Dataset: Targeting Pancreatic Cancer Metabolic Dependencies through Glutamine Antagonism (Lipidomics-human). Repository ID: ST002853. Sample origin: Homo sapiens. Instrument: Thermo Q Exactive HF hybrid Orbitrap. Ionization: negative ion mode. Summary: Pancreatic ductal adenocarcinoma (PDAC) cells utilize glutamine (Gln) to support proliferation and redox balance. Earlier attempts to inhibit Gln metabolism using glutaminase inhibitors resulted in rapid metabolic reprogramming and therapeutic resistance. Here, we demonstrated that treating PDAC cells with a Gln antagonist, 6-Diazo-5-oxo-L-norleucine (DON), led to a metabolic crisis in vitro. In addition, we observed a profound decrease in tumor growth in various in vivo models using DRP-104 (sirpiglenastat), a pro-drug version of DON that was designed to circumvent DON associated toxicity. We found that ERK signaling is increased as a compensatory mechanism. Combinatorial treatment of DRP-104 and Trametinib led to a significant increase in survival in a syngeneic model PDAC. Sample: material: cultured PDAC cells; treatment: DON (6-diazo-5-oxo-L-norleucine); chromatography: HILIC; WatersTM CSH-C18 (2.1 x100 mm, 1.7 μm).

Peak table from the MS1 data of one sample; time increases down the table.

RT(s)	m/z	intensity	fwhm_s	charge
5	99.019	2.4e5	6	-
8	116.927	5.0e7	4	-
8	194.905	1.6e7	4	-
8	174.040	7.9e6	8	-
8	94.979	7.6e6	4	-
8	128.034	3.8e6	5	1
8	90.970	2.6e6	4	-
8	114.933	2.4e6	8	-
8	84.008	2.3e6	5	-
8	100.984	1.9e6	5	-
8	162.959	1.0e6	7	-
8	80.011	6.0e5	4	-
8	80.964	5.1e5	6	-
8	228.931	3.5e5	5	-
8	156.942	3.4e5	4	-
8	281.248	3.2e5	5	1
8	122.966	2.7e5	4	-
8	96.968	2.4e5	5	-
8	95.979	2.3e5	4	-
8	188.939	1.9e5	8	-
8	262.906	1.8e5	4	-
8	222.914	1.8e5	5	-
8	121.452	1.7e5	7	-
8	121.496	1.7e5	5	-
9	219.175	1.5e6	9	1
9	255.232	1.1e6	9	-
9	179.055	1.0e6	7	1
9	126.030	5.2e5	9	-
9	134.046	4.8e5	6	1
9	87.044	4.5e5	7	-
9	283.263	3.8e5	9	1
9	102.055	3.4e5	6	-
9	165.040	3.3e5	6	-
9	171.019	2.8e5	6	-
9	199.076	2.7e5	6	-
9	150.001	2.5e5	7	-
9	88.039	1.7e5	6	-
9	135.044	1.6e5	7	-
9	85.028	1.6e5	10	-
10	112.050	4.7e6	17	1
